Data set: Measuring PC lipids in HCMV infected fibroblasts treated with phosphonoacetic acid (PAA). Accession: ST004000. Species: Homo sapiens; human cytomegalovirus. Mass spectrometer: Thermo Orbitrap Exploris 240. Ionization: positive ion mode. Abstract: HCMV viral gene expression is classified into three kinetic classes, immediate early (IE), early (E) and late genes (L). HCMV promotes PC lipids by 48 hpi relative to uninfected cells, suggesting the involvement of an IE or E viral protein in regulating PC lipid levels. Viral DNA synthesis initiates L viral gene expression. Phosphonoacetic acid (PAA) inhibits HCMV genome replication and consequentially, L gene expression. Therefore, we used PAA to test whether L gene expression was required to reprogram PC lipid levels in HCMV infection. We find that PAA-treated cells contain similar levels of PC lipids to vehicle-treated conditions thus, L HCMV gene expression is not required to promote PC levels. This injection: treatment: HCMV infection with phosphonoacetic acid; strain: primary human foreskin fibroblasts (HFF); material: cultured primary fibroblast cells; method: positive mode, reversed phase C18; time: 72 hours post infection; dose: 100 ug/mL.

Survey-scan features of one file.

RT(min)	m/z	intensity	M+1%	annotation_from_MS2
7.05	536.5034	3.2e6	-	C34H65NO3 [M+H]+
7.07	705.5906	3.1e7	39
7.07	756.5539	2.5e7	47
7.07	788.5436	6.6e6	56	PS 36:2, C42H78NO10P [M+H]+
7.07	836.5435	3.9e6	54	PS 40:6, C46H78NO10P [M+H]+
7.07	1237.8135	3.8e6	66	C63H117N2O21+
7.07	813.5464	2.1e6	-
7.07	762.6014	2.0e6	54
7.07	1488.0966	1.6e6	77
7.07	1438.0818	1.4e6	62
7.09	732.5533	9.9e8	44
7.09	716.5224	5.7e7	48	C39H75NO8P+
7.09	754.5356	5.4e7	43
7.09	764.5220	3.4e7	45
7.09	1464.0998	1.4e7	84
7.09	744.5535	1.2e7	54	C41H78NO8P [M+H]+
7.09	717.5898	1.1e7	42
7.09	770.5091	6.5e6	49
7.09	762.5279	5.9e6	48	PS 34:1, C40H76NO10P [M+H]+
7.09	738.5045	4.7e6	39	C39H74NNaO8P+
7.09	890.5089	4.2e6	55
7.09	776.5907	4.2e6	65
7.09	794.5693	2.6e6	73	C45H81NO8P+
7.09	779.5393	1.6e6	-
7.09	792.6104	1.5e6	-
7.09	1449.0727	1.5e6	73
7.09	755.0380	1.3e6	-
7.09	810.5270	1.3e6	-
7.09	839.5136	9.3e5	-
7.10	369.3515	9.9e6	28	C27H45+
7.10	770.5697	5.3e6	44
7.10	932.6212	3.1e6	57	PI 40:4, C49H87O13P [M+NH4]+
7.10	786.5027	2.4e6	-
7.10	1496.0661	1.4e6	-
7.10	537.5065	1.4e6	-
7.10	1486.0835	9.8e5	-
7.10	913.5753	9.2e5	-
7.12	740.5221	4.2e7	43	C41H75NO8P+
7.12	720.5538	1.4e7	44	C39H79NO8P+
7.12	780.5513	1.3e7	43	C42H80NO8P [M+Na]+
7.12	1490.1156	5.8e6	84
7.12	762.5030	2.3e6	-
7.12	1285.8124	2.0e6	97
7.12	776.5444	1.6e6	-	C41H78NO10P [M+H]+
7.12	1473.0716	1.4e6	-
7.12	575.5023	1.1e6	-
7.12	1498.0790	1.0e6	-
7.12	828.5501	8.9e5	-
7.13	806.5692	1.8e7	58	C46H81NO8P+
7.13	1263.8297	1.3e7	67
7.13	722.5122	6.9e6	56
7.13	814.5592	6.7e6	44
7.13	838.5590	3.2e6	57
7.13	972.7345	1.7e6	-	C54H101NO13 [M+H]+
7.13	631.5654	1.5e6	40	C41H75O4+
7.13	891.5923	1.1e6	-
7.15	266.2841	6.9e6	20	C18H36N+
7.15	908.6191	3.7e6	56
7.15	1514.1157	1.3e6	-
7.15	794.5922	1.1e6	-
7.18	790.5363	5.3e6	46	PE 40:7, C45H76NO8P [M+H]+
7.18	796.5254	2.3e6	-	C42H80KNO8P+
7.18	1517.1357	1.8e6	54
7.18	916.5252	1.5e6	45
7.18	842.6265	9.4e5	57
7.20	758.5691	2.8e8	45	C42H81NO8P+
7.20	782.5693	6.5e7	51	C44H81NO8P+
7.20	1540.1304	9.5e5	95
7.21	804.5506	2.6e6	57	C44H80NO8P [M+Na]+
7.21	802.6068	1.5e6	-
7.23	1516.1303	2.1e6	-
7.25	766.5379	2.5e7	45	C43H77NO8P+
7.25	788.5190	2.9e6	49
7.25	536.1654	1.8e6	49
7.25	698.5125	1.5e6	-
7.26	790.5593	1.9e7	48
7.26	832.5848	8.7e6	47	PC 40:7, C48H82NO8P [M+H]+
7.26	742.5380	5.9e6	52	C41H77NO8P+
7.26	690.5433	3.1e6	45	C38H77NO7P+
7.26	435.3218	9.7e5	-
7.28	674.5118	2.8e6	43
7.28	728.6029	9.0e5	-	HexCer 36:1;O2, C42H81NO8 [M+H]+
7.29	526.2925	8.8e5	-	LPE 22:6, C27H44NO7P [M+H]+
7.31	746.5693	6.2e7	46
7.31	808.5848	4.7e7	50
7.31	731.6060	1.9e7	49	C41H84N2O6P+
7.31	812.5422	3.8e6	-
7.31	840.5747	2.4e6	49
7.32	692.5587	5.1e6	38	C38H79NO7P+
7.32	502.2927	4.1e6	26
7.32	830.5666	2.2e6	42
7.32	778.5359	1.5e6	56
7.32	753.5878	1.3e6	47	C41H83N2NaO6P+
7.32	692.5232	9.7e5	53
7.34	834.5236	9.3e5	-
7.36	748.5279	1.5e7	47
7.36	770.5099	2.3e6	53
7.39	934.6374	9.2e5	30
7.40	520.5085	3.9e7	33	C34H66NO2+
7.40	538.5191	3.2e7	36
7.40	639.6395	7.4e6	48
7.40	625.6240	5.9e6	38
7.40	746.5101	5.6e6	52	C41H74NNaO7P+
7.40	560.5012	3.6e6	38
7.40	611.6082	3.4e6	32
7.40	1098.0131	3.2e6	83
7.40	597.5927	2.3e6	-
7.40	582.5564	2.1e6	33
7.40	576.4752	1.1e6	-
7.40	762.4816	9.0e5	-
7.42	724.5275	4.6e7	46
7.42	794.6266	5.6e6	55
7.42	700.5276	2.3e6	46	C39H74NO7P [M+H]+
7.42	1200.9648	1.6e6	90
7.42	1132.7713	1.4e6	46
7.42	1449.0513	1.3e6	35
7.42	1154.7527	9.8e5	72
7.44	750.5595	5.9e7	51
7.44	772.5848	3.9e7	47	C43H83NO8P+
7.44	722.5272	1.7e7	48
7.44	716.5588	7.1e6	37	C40H78NO7P [M+H]+
7.44	796.5851	5.4e6	42	C45H83NO8P+
7.44	707.4907	2.2e6	-
7.44	816.5746	1.9e6	-
7.45	734.5693	8.7e7	43
7.45	764.5738	8.6e7	53
7.45	784.5848	8.4e7	48	C44H82NO8P [M+H]+
7.45	718.5381	5.7e7	45
7.45	663.4534	4.9e7	44
7.45	718.5741	2.8e7	50	C40H80NO7P [M+H]+
7.45	736.5427	1.4e7	44
7.45	680.4801	1.4e7	58
7.45	834.6004	8.1e6	58	PC 40:6, C48H84NO8P [M+H]+
7.45	774.5433	7.0e6	46	C45H77NO7P+
7.45	740.5200	4.7e6	43	C39H76NNaO8P+
7.45	742.5739	2.4e6	55
7.45	778.5891	2.2e6	70
7.45	778.5536	1.7e6	-
7.45	757.6213	1.7e6	-
7.45	819.6591	1.4e6	-
7.45	1343.9296	1.4e6	-
7.45	1508.1000	1.2e6	66
7.45	577.5187	1.2e6	-
7.45	1070.7580	9.6e5	-
7.47	1478.1151	2.5e6	85
7.47	1500.0977	1.4e6	-
7.47	1502.1133	1.0e6	62
7.48	772.5250	2.7e6	67
7.48	820.6414	1.8e6	52
7.48	1484.1060	1.5e6	-
7.50	652.6712	4.1e6	52
7.50	1494.1476	3.3e6	77
7.50	1265.8456	2.7e6	95
7.50	1534.1098	2.0e6	57
7.50	1518.1477	1.8e6	97
7.50	783.6369	1.6e6	-
7.50	1533.1642	1.5e6	-
7.50	861.7055	1.4e6	-
7.50	1569.1648	1.4e6	-
7.50	817.5781	1.3e6	-
7.50	1151.8661	1.1e6	-
7.50	1492.1304	9.8e5	-
7.51	760.5847	1.2e9	46
7.51	1520.1624	3.8e7	92
7.51	750.5415	3.5e7	43	C43H77NO7P+
7.51	565.5665	9.7e6	36	C36H73N2O2+
7.51	666.6869	5.1e6	64
7.51	1544.1604	5.1e6	91
7.51	1510.1196	5.0e6	107
7.51	798.5405	4.6e6	40
7.51	772.0773	2.1e6	-
7.51	1359.8487	2.0e6	-
7.51	1337.8677	1.8e6	-
7.51	918.5422	1.5e6	-
7.51	822.6007	1.5e6	-
7.51	706.5743	1.4e6	70
7.51	847.6912	9.1e5	-
7.53	804.6221	2.5e6	64
7.53	1542.1466	1.9e6	104
7.53	726.5019	1.6e6	45
7.53	625.3810	1.5e6	-
7.55	744.5538	9.4e7	43
7.55	744.5894	1.3e7	38
7.55	768.5890	1.2e7	54
7.55	1504.1289	9.1e6	110
7.55	766.5353	5.5e6	49
7.55	792.5899	4.0e6	80	PC O-38:6, C46H82NO7P [M+H]+
7.55	1526.1141	2.9e6	107
7.55	1488.1006	2.4e6	100
7.55	1532.1599	1.9e6	-
7.55	1508.1574	1.6e6	-
7.55	1568.1611	1.3e6	-
7.55	712.4856	1.2e6	-
7.55	1553.1351	1.1e6	-
7.55	1493.1334	9.2e5	-
7.56	792.5539	9.7e6	58
7.56	1570.1788	2.9e6	80
7.56	845.6743	1.1e6	-
7.58	748.5854	1.0e7	39	PC 33:0, C41H82NO8P [M+H]+
7.58	540.5349	3.1e6	-
7.58	818.6064	2.9e6	73
7.58	799.6037	2.7e6	-
7.58	738.5421	2.4e6	-	C42H77NO7P+
7.59	1546.1779	1.6e7	87
7.59	1528.1283	5.1e6	63
7.59	795.5729	3.4e6	-
7.59	1512.1060	2.1e6	92
7.59	1550.1189	1.5e6	105
7.59	1538.1131	1.3e6	-
7.61	768.5537	6.9e7	51
7.61	790.5332	4.3e6	40
7.61	1554.1439	4.0e6	80
7.61	842.5910	2.1e6	-	PS 40:3, C46H84NO10P [M+H]+
7.61	1576.1294	1.9e6	71
7.61	785.0854	1.3e6	-
7.63	1572.1926	6.7e6	112
7.63	798.6010	6.2e6	-	C45H84NO8P [M+H]+
7.63	504.3083	1.5e6	-
7.64	786.6004	5.1e8	49	C44H85NO8P+
7.64	794.6054	1.5e7	55	PC O-38:5, C46H84NO7P [M+H]+
7.64	480.3084	1.7e6	-	LPE 18:1, C23H46NO7P [M+H]+
7.64	1596.1931	1.7e6	-
7.64	676.5279	1.1e6	-
7.64	704.5775	9.7e5	-
7.64	750.6003	8.8e5	-
7.66	810.6005	4.5e7	53	C46H85NO8P+
7.66	268.2998	4.3e6	21
7.66	944.5563	1.4e6	-
7.66	739.5475	1.1e6	-
7.66	1594.1758	9.6e5	-
7.67	824.5565	2.6e6	52	C44H84KNO8P+
7.67	732.5895	2.6e6	54	C41H83NO7P+
7.67	1130.7546	1.8e6	-
7.67	830.6382	1.5e6	-
7.69	794.5692	6.1e6	-	C45H81NO8P+
7.69	1108.7721	2.2e6	60
7.69	563.4668	1.6e6	-	C35H63O5+
7.69	860.6166	1.3e6	-
7.69	530.3239	8.9e5	-
7.71	537.5351	3.0e7	36	C34H69N2O2+
7.71	726.5432	1.7e7	43
7.71	624.6400	1.5e7	49
7.71	610.6243	4.2e6	56
7.71	832.5831	2.4e6	-	C46H84NO8P [M+Na]+
7.71	1488.1367	1.3e6	-
7.71	1512.1340	1.1e6	85
7.72	638.6556	2.4e7	46
7.72	596.6087	4.8e6	54
7.72	610.1841	3.8e6	50
7.72	748.5251	1.9e6	37
7.74	702.5431	2.8e7	45	C39H77NO7P+
7.74	1134.7868	9.3e6	62
7.74	1156.7684	6.6e6	57
7.74	724.5249	3.6e6	49	C39H76NO7P [M+Na]+
7.74	809.6525	1.1e6	-
7.75	820.6208	1.9e6	-	PC O-40:6, C48H86NO7P [M+H]+
7.75	1172.7417	1.2e6	66
7.75	797.6520	9.5e5	44
7.75	812.5449	8.7e5	-
7.77	836.6162	1.0e7	53
7.77	824.6159	2.2e6	50	C47H87NO8P+
7.78	774.6007	2.3e7	48
7.78	752.5589	1.7e7	49
7.78	1194.8173	2.2e6	67
7.78	758.6051	9.9e5	-	C43H84NO7P [M+H]+
7.80	502.2927	1.2e6	30
7.80	720.5541	1.1e6	45
7.82	759.6369	3.1e6	53	C43H88N2O6P+
7.83	728.5588	1.3e7	43
7.83	720.5901	1.1e7	46
7.83	776.5595	4.7e6	50	C45H79NO7P+
7.83	794.5693	4.4e6	-	C45H81NO8P+
7.83	750.5384	1.2e6	-
7.85	740.5589	2.0e6	45
7.86	779.5779	2.2e6	-
7.90	770.5693	3.3e7	50	C43H81NO8P+
7.90	744.5901	1.0e7	44
7.90	792.5511	3.4e6	53
7.90	548.5399	2.8e6	42	C36H70NO2+
7.90	1361.8640	2.3e6	76
7.90	1498.1194	1.2e6	83
7.90	946.7193	1.1e6	70
7.90	1339.8835	1.1e6	82
7.90	782.6048	9.0e5	-
7.91	746.5696	8.6e7	46
7.91	812.6162	4.3e7	50	C46H87NO8P+
7.91	785.6529	1.4e7	44	C45H90N2O6P+
7.91	800.6162	1.1e7	50	C45H87NO8P+
7.91	768.5516	9.6e6	43
7.91	770.6052	8.8e6	47
7.91	566.5508	3.6e6	42	Cer 36:1;O2, C36H71NO3 [M+H]+
7.91	1516.1277	3.5e6	60
7.91	1492.1294	3.4e6	87
7.91	847.6898	2.1e6	44
7.91	862.6316	1.7e6	59	C50H89NO8P+
7.91	1514.1093	1.6e6	90
7.91	833.6756	1.4e6	53
7.91	784.5262	1.3e6	49
7.91	1538.1104	1.2e6	93
7.91	605.5498	1.2e6	-
7.93	746.6054	6.0e7	44
7.93	763.6042	4.0e6	28
7.93	808.6662	1.2e6	42
7.94	796.5849	8.3e6	53
7.94	972.7342	3.4e6	68	C54H101NO13 [M+H]+
7.94	994.7159	1.9e6	63
7.96	778.5745	5.1e6	-	C45H81NO7P+
7.96	818.5666	1.1e6	66	C45H82NNaO8P+
7.99	796.6209	8.5e6	54
7.99	794.5671	1.6e6	-	C43H82NNaO8P+
8.01	811.6684	2.3e7	52	SM 42:3;O2, C47H91N2O6P [M+H]+
8.01	833.6508	2.9e6	44	C47H91N2NaO6P+
8.02	946.5730	2.1e6	68
8.02	821.6243	1.2e6	-
8.04	788.6160	2.5e8	49	C44H86NO8P [M+H]+
8.04	772.6212	1.4e7	46	PC O-36:2, C44H86NO7P [M+H]+
8.04	772.5851	8.1e6	46	C43H83NO8P+
8.04	826.5731	2.3e6	54
8.04	1576.2252	1.1e6	112
8.05	838.6319	9.6e6	54
8.05	832.6541	1.0e6	-
8.05	811.1001	8.9e5	-
8.07	754.5744	1.0e7	48	C43H80NO7P [M+H]+
8.07	776.5568	2.5e6	39
8.09	584.5248	1.1e6	47	DG 32:1, C35H66O5 [M+NH4]+
8.09	435.3217	1.1e6	-
8.10	684.2028	4.4e6	64
8.10	826.6316	1.8e6	-
8.12	1136.8024	5.4e6	67
8.12	799.6684	5.3e6	54	C46H92N2O6P+
8.12	1158.7840	5.0e6	64
8.13	814.6317	3.4e7	51
8.15	822.6356	1.6e6	-	C48H89NO7P+
8.17	1184.7994	1.1e6	84
8.17	1386.9789	9.1e5	-
8.18	764.5739	1.9e8	53
8.18	750.5583	1.4e8	53
8.18	663.4534	9.3e7	48
8.18	722.5270	3.8e7	49
8.18	680.4800	3.1e7	45
8.18	736.5427	2.9e7	52
8.18	730.5742	8.4e6	35	C41H81NO7P+
8.18	1342.9260	6.6e6	103
8.18	780.5908	5.9e6	47
8.18	778.5897	4.8e6	53
8.18	707.4907	4.8e6	36
8.18	778.5534	3.9e6	50
8.18	1413.0046	3.2e6	97
8.18	685.4353	3.0e6	52
8.18	850.6092	1.9e6	65
8.18	1070.7578	1.8e6	78
8.18	1427.0199	1.6e6	131
8.18	701.4089	1.4e6	68
8.18	1384.9726	1.2e6	-
8.18	878.6419	1.1e6	66
8.18	1398.9877	1.1e6	124
8.18	864.6240	1.0e6	78
8.18	610.5398	9.6e5	51
8.18	1075.7130	9.2e5	71
8.18	680.7024	8.9e5	61
8.20	784.6654	3.4e6	48	HexCer 40:1;O2, C46H89NO8 [M+H]+
8.20	806.6477	2.5e6	45
8.20	694.7189	1.6e6	33
8.20	593.5975	1.3e6	54
8.20	1228.0119	1.2e6	96
8.21	565.5664	2.2e7	37	C36H73N2O2+
8.21	666.6869	1.9e7	45
8.21	652.6712	1.3e7	43
8.21	624.6401	4.6e6	45
8.21	638.6558	3.7e6	57
8.21	802.5714	1.2e6	58
8.25	810.6816	9.6e6	51
8.25	832.6634	7.2e6	55
8.25	798.6004	6.3e6	46
8.25	869.7550	1.8e6	49
8.25	911.8019	1.8e6	-
8.25	848.6381	1.5e6	53
8.25	820.5829	1.5e6	41	C45H84NNaO8P+
8.25	792.6706	1.2e6	47
8.29	756.5899	2.8e6	45	C43H83NO7P+
8.29	864.6503	1.1e6	61
8.31	787.6686	1.4e7	47
8.31	802.6318	1.9e6	48	C45H89NO8P+
8.31	809.6504	1.6e6	47
8.33	974.7500	2.9e6	64	Hex2Cer 42:1;O2, C54H103NO13 [M+H]+
8.33	798.6364	2.8e6	48	C46H88NO7P [M+H]+
8.33	996.7314	2.1e6	67
8.34	813.6842	7.5e7	52	SM 42:2;O2, C47H93N2O6P [M+H]+
8.34	774.6008	2.1e6	45
8.34	851.6402	1.2e6	66
8.36	835.6661	9.6e6	53	C47H93N2NaO6P+
8.36	840.6475	4.3e6	56
8.37	748.6213	2.3e6	48	PC O-34:0, C42H86NO7P [M+H]+
8.37	971.6407	1.7e6	54
8.37	594.5819	9.4e5	36
8.44	586.5403	1.9e6	39	DG 32:0, C35H68O5 [M+NH4]+
8.44	800.6164	1.8e6	54	C45H87NO8P+
8.44	628.5871	1.3e6	43
8.45	620.5975	2.1e6	54
8.45	551.5031	1.5e6	36
